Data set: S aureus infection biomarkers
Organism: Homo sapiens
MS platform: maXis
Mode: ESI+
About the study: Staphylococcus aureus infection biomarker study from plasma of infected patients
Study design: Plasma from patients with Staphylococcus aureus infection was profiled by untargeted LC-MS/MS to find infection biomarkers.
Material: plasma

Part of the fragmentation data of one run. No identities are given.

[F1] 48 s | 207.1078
{"data": [[91.050,103],[115.027,57],[115.053,258],[116.052,57],[117.056,289],[118.063,1000],[119.067,156],[130.062,200],[132.079,302],[142.062,298],[143.071,712],[144.077,347],[145.084,143],[146.059,715],[147.063,99],[159.091,167],[160.075,84],[170.060,283],[171.062,44],[188.069,107]]}

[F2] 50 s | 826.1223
{"data": [[188.070,390],[189.073,65],[205.098,120],[622.030,1000],[623.028,121]]}

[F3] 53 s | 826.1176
{"data": [[146.057,44],[188.069,503],[189.072,58],[205.096,86],[622.029,1000],[623.034,116]]}

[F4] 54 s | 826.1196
{"data": [[146.058,47],[188.069,472],[189.073,72],[205.095,147],[540.006,44],[622.026,1000],[623.027,142]]}

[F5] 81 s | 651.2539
{"data": [[217.070,40],[225.042,108],[243.054,312],[261.063,604],[265.041,54],[411.132,1000],[412.137,258],[413.124,46],[429.144,173],[447.104,47],[447.150,152]]}

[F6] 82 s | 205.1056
{"data": [[81.071,55],[95.084,632],[96.083,62],[105.069,333],[106.073,50],[117.061,57],[123.077,1000],[124.079,91],[125.051,71],[133.066,56],[144.091,50]]}

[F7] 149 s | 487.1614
{"data": [[209.077,397],[210.078,64],[301.072,1000],[302.073,148],[303.066,61]]}

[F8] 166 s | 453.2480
{"data": [[86.094,67],[102.055,74],[120.079,1000],[121.083,101],[129.099,105],[157.131,58],[158.090,105],[169.059,45],[172.072,54],[173.092,138],[175.118,210],[198.084,57],[201.086,78],[226.078,59],[233.164,507],[234.168,93],[238.084,42],[243.145,84],[255.105,67],[257.158,57],[261.158,127],[271.137,45],[283.101,42],[354.174,52],[371.200,47],[372.184,49],[445.250,247],[446.251,52]]}

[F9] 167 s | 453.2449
{"data": [[86.092,57],[93.068,42],[115.048,47],[120.079,1000],[129.099,68],[130.098,45],[157.137,74],[158.092,80],[172.068,53],[173.081,49],[175.116,154],[182.080,41],[201.086,92],[215.117,61],[226.085,45],[233.162,367],[234.166,89],[238.085,81],[243.146,100],[261.166,89],[271.136,52],[301.117,50],[314.178,89],[354.170,54],[388.240,42],[425.213,59],[428.222,68],[435.215,45],[445.251,107],[446.245,58]]}

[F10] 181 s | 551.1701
{"data": [[150.036,126],[178.031,1000],[179.033,110],[180.030,51],[204.098,41],[209.072,64],[250.105,134],[300.065,56],[344.096,59],[358.131,43],[375.133,127],[376.137,48],[378.145,46]]}

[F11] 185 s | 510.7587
{"data": [[120.078,172],[130.063,63],[158.090,79],[172.072,44],[175.085,136],[175.117,124],[190.084,66],[201.087,46],[217.096,61],[235.107,1000],[236.110,124],[243.145,77],[257.162,49],[263.102,215],[314.181,51],[445.250,164],[446.257,40]]}

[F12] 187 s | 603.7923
{"data": [[102.053,85],[120.079,1000],[121.083,68],[141.064,90],[157.094,86],[158.091,140],[169.059,245],[175.118,401],[187.070,82],[201.086,80],[233.164,172],[235.107,272],[243.143,171],[256.093,103],[257.159,113],[263.101,107],[283.102,85],[284.086,733],[285.090,113],[301.113,73],[302.097,549],[303.099,70],[314.178,104],[320.121,106],[370.160,150],[371.197,67],[388.227,87],[403.159,259],[421.172,143],[428.224,112],[431.154,144],[445.250,608],[446.252,166],[449.163,86],[574.294,476],[575.297,179]]}

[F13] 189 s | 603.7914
{"data": [[88.037,157],[120.079,1000],[157.127,132],[158.090,238],[169.061,282],[173.091,146],[175.117,583],[176.120,168],[187.070,168],[201.082,276],[214.119,148],[233.161,145],[235.106,267],[238.081,256],[243.135,121],[256.092,162],[257.159,226],[261.160,234],[263.092,195],[283.110,135],[284.082,869],[302.093,290],[320.124,139],[354.105,112],[370.157,244],[371.201,157],[372.191,175],[376.162,112],[403.161,392],[404.160,138],[421.170,306],[428.222,141],[431.150,128],[445.250,679],[446.242,115],[574.298,308]]}

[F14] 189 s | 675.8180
{"data": [[102.055,116],[117.065,105],[120.079,185],[145.059,410],[159.076,152],[170.045,99],[175.119,268],[187.068,399],[238.084,81],[244.091,124],[244.146,92],[256.086,99],[274.100,238],[284.086,228],[289.117,86],[302.106,212],[314.180,160],[331.130,96],[359.114,172],[371.205,127],[376.140,88],[400.137,84],[403.165,86],[410.117,85],[428.136,228],[445.250,733],[446.154,184],[446.257,168],[514.221,81],[548.199,84],[574.289,502],[575.213,110],[575.300,155],[645.329,1000],[646.326,234],[647.367,85]]}

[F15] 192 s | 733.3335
{"data": [[120.080,178],[130.047,68],[159.076,145],[175.070,269],[175.118,228],[185.055,445],[187.070,475],[197.054,65],[203.066,226],[242.076,607],[243.078,74],[243.146,66],[244.093,163],[260.087,229],[274.103,125],[284.087,117],[302.099,105],[320.124,102],[341.108,115],[359.117,148],[361.134,116],[371.119,97],[388.229,110],[389.130,173],[428.142,92],[428.221,73],[445.251,630],[446.153,96],[446.253,178],[543.164,86],[561.178,122],[574.293,500],[575.295,135],[645.332,1000],[646.334,351],[708.248,81]]}

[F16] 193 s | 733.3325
{"data": [[120.081,125],[141.066,98],[157.061,97],[159.074,98],[175.070,400],[175.119,309],[185.054,558],[187.069,527],[197.054,94],[203.065,308],[233.169,111],[235.109,101],[242.076,639],[243.141,122],[244.088,207],[260.085,239],[271.139,106],[274.102,181],[284.080,130],[302.095,156],[341.102,155],[359.120,151],[361.135,137],[388.228,121],[389.127,204],[428.222,103],[445.252,645],[446.149,129],[446.250,204],[525.152,95],[543.173,113],[561.178,199],[574.292,510],[575.294,194],[645.330,1000],[646.330,313]]}

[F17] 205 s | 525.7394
{"data": [[102.053,142],[115.050,196],[118.083,408],[120.079,1000],[121.084,206],[129.100,443],[141.064,144],[157.096,169],[169.059,554],[172.071,158],[173.092,242],[175.107,937],[187.070,140],[198.083,176],[201.087,340],[217.097,110],[226.081,147],[232.127,310],[233.131,155],[233.164,303],[235.109,267],[238.080,187],[243.140,130],[244.098,111],[256.096,164],[258.112,141],[261.156,188],[271.138,295],[284.086,525],[289.149,139],[302.096,461],[320.124,157],[370.161,154],[403.159,285],[421.174,177],[431.156,160]]}

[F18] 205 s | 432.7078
{"data": [[118.085,183],[120.077,271],[129.099,159],[130.050,82],[157.134,112],[159.066,79],[169.057,56],[172.072,95],[173.093,131],[175.087,163],[175.108,145],[176.104,57],[185.125,129],[187.105,71],[190.082,152],[198.084,76],[216.121,69],[217.089,92],[220.978,54],[235.106,1000],[236.107,107],[241.083,82],[247.111,95],[255.141,56],[263.097,254],[271.144,97],[275.115,61],[376.190,95]]}

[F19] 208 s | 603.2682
{"data": [[227.058,218],[245.068,479],[246.071,46],[263.079,965],[264.082,100],[415.163,1000],[416.167,202]]}

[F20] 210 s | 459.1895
{"data": [[143.040,52],[161.052,52],[179.056,88],[197.067,91],[203.021,164],[221.034,180],[231.048,74],[245.069,51],[263.080,78],[271.083,261],[272.089,68],[289.095,1000],[290.100,110],[307.101,49]]}

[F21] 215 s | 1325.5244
{"data": [[244.090,123],[313.161,173],[359.117,95],[382.168,91],[413.141,105],[479.186,93],[497.196,536],[498.197,84],[594.213,135],[595.216,99],[611.243,299],[612.247,156],[715.289,100],[723.242,94],[723.282,113],[740.196,118],[740.282,1000],[741.301,342],[742.267,94],[807.287,91],[852.304,195],[853.318,103],[869.321,275],[870.332,90],[871.366,86],[908.331,92],[909.325,271],[910.332,201],[926.342,539],[927.351,183],[928.337,100],[1073.413,353],[1074.423,170],[1220.489,211],[1221.460,100],[1221.504,112]]}

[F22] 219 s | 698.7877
{"data": [[120.079,1000],[121.082,61],[159.075,133],[177.086,931],[178.091,52],[207.111,263],[230.080,170],[235.108,340],[240.135,181],[244.094,105],[267.151,77],[268.132,136],[298.101,55],[306.147,71],[316.114,56],[324.159,99],[327.095,87],[337.152,164],[344.120,75],[354.178,87],[359.125,54],[373.130,107],[382.174,202],[383.171,55],[430.148,52],[453.121,52],[456.134,48],[480.170,49],[497.198,298],[498.203,139],[531.222,50],[545.182,58],[566.223,64],[585.180,48],[594.220,81],[611.247,97]]}

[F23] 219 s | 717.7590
{"data": [[120.080,1000],[121.081,95],[131.080,68],[177.083,243],[207.114,65],[230.078,68],[235.104,151],[267.147,100],[268.131,132],[324.156,72],[337.150,166],[339.055,63],[382.177,114],[434.148,73],[437.146,172],[469.664,164],[470.167,63],[482.665,77],[497.210,153],[505.165,75],[527.697,107],[542.195,84],[565.678,65],[570.154,67],[602.212,74],[615.766,73],[649.216,66],[659.241,68],[673.259,69],[673.764,69],[682.232,80],[682.272,81],[682.733,128],[685.238,64],[687.234,64],[710.281,94]]}

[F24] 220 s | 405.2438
{"data": [[257.014,26],[277.092,26],[403.222,56],[405.249,1000]]}

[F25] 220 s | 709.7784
{"data": [[102.054,49],[103.056,61],[120.080,1000],[162.093,52],[169.064,42],[177.086,619],[202.082,81],[205.093,69],[207.111,119],[235.106,161],[236.111,80],[240.135,41],[257.090,45],[263.070,44],[306.148,50],[309.137,58],[314.198,44],[324.165,57],[325.154,44],[337.136,45],[346.145,103],[376.143,44],[456.150,50],[475.659,40],[479.189,76],[482.159,46],[497.163,42],[497.201,60],[519.179,47],[550.224,52],[571.219,58],[577.223,41],[634.243,42],[679.275,71]]}

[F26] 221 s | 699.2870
{"data": [[120.078,1000],[121.082,104],[159.076,120],[169.061,65],[177.085,762],[178.088,64],[185.054,58],[187.069,41],[207.113,134],[214.118,45],[217.096,78],[230.078,81],[235.106,138],[240.131,248],[241.078,55],[244.090,109],[268.128,133],[306.145,64],[316.115,40],[324.149,87],[337.149,132],[345.104,77],[354.171,50],[359.117,62],[373.139,63],[382.168,100],[383.164,51],[456.136,47],[474.149,47],[479.188,42],[497.195,115],[498.199,61],[611.237,57],[612.228,48],[624.202,47],[695.265,41]]}

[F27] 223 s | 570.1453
{"data": [[171.056,329],[224.059,81],[307.068,66],[325.077,1000],[326.082,197],[327.078,49],[394.108,85]]}

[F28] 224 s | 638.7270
{"data": [[120.080,1000],[121.084,106],[166.087,105],[177.102,79],[240.135,73],[311.100,47],[313.157,44],[321.047,45],[325.099,116],[337.156,72],[341.122,42],[383.057,47],[437.153,97],[440.148,53],[463.161,60],[482.661,74],[483.163,64],[483.656,49],[491.663,72],[492.165,42],[519.153,55],[552.184,98],[556.690,44],[565.208,172],[565.696,77],[566.211,58],[616.165,86],[633.190,70]]}

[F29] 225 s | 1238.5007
{"data": [[230.078,70],[244.091,112],[268.126,82],[359.117,66],[373.136,126],[382.171,152],[430.155,88],[497.199,301],[498.204,70],[499.216,83],[566.224,65],[585.180,68],[594.217,126],[611.240,300],[612.239,127],[628.259,80],[722.272,72],[723.265,148],[724.277,63],[740.287,1000],[741.285,374],[742.290,123],[852.304,190],[853.309,98],[869.328,310],[870.332,141],[891.315,61],[909.328,188],[910.337,74],[926.352,297],[927.348,177],[1045.421,81],[1056.407,76],[1073.420,233],[1074.422,161],[1238.494,70]]}

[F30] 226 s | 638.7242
{"data": [[110.069,54],[120.079,1000],[121.080,58],[166.086,107],[169.064,56],[240.133,93],[323.101,69],[325.070,59],[338.149,66],[341.113,57],[369.079,65],[382.173,95],[420.150,72],[437.124,64],[437.142,98],[438.136,60],[448.150,61],[463.158,69],[465.178,65],[469.108,83],[482.150,77],[483.155,81],[491.658,135],[519.155,59],[537.161,65],[543.170,105],[552.120,78],[552.190,54],[556.691,66],[565.201,85],[584.086,68],[587.177,84],[616.153,137],[629.714,109],[633.177,82],[638.720,247]]}

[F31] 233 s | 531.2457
{"data": [[245.069,100],[263.079,89],[285.100,202],[303.111,1000],[304.114,116],[321.121,43],[531.244,77]]}

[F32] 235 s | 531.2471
{"data": [[227.058,118],[245.068,248],[263.079,238],[285.100,273],[303.110,1000],[304.114,131],[531.244,58]]}

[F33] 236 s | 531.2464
{"data": [[227.056,102],[245.068,300],[263.078,321],[285.098,215],[303.109,1000],[304.113,154]]}

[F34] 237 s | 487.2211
{"data": [[209.045,103],[227.060,353],[245.068,907],[246.075,73],[247.074,42],[263.078,1000],[264.083,119],[285.099,194],[303.112,806],[304.117,92]]}

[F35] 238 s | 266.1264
{"data": [[97.099,146],[107.085,75],[125.092,151],[153.017,92],[171.032,152],[171.099,54],[183.030,51],[189.039,324],[190.041,60],[191.038,62],[201.043,127],[209.047,309],[215.057,51],[227.056,771],[228.062,56],[229.142,134],[245.067,1000],[246.069,106],[263.078,320]]}

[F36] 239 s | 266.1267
{"data": [[97.097,170],[107.086,110],[125.095,184],[153.023,47],[153.090,59],[171.030,77],[183.032,57],[189.043,247],[197.049,47],[201.043,143],[207.051,81],[209.048,316],[215.058,41],[227.059,611],[228.062,118],[229.142,122],[245.068,1000],[263.079,260],[264.078,58]]}

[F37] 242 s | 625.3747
{"data": [[477.983,52],[540.002,130],[622.025,1000],[623.028,271],[625.372,102]]}

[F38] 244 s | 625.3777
{"data": [[475.993,46],[477.988,86],[540.002,162],[541.009,43],[558.013,47],[622.025,1000],[623.029,346],[625.371,79]]}

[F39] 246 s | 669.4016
{"data": [[253.127,62],[288.150,50],[622.040,61],[669.404,1000]]}

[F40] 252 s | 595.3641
{"data": [[275.969,27],[345.181,26],[346.188,28],[396.026,27],[449.111,26],[470.226,28],[470.263,129],[593.346,28],[595.365,1000]]}
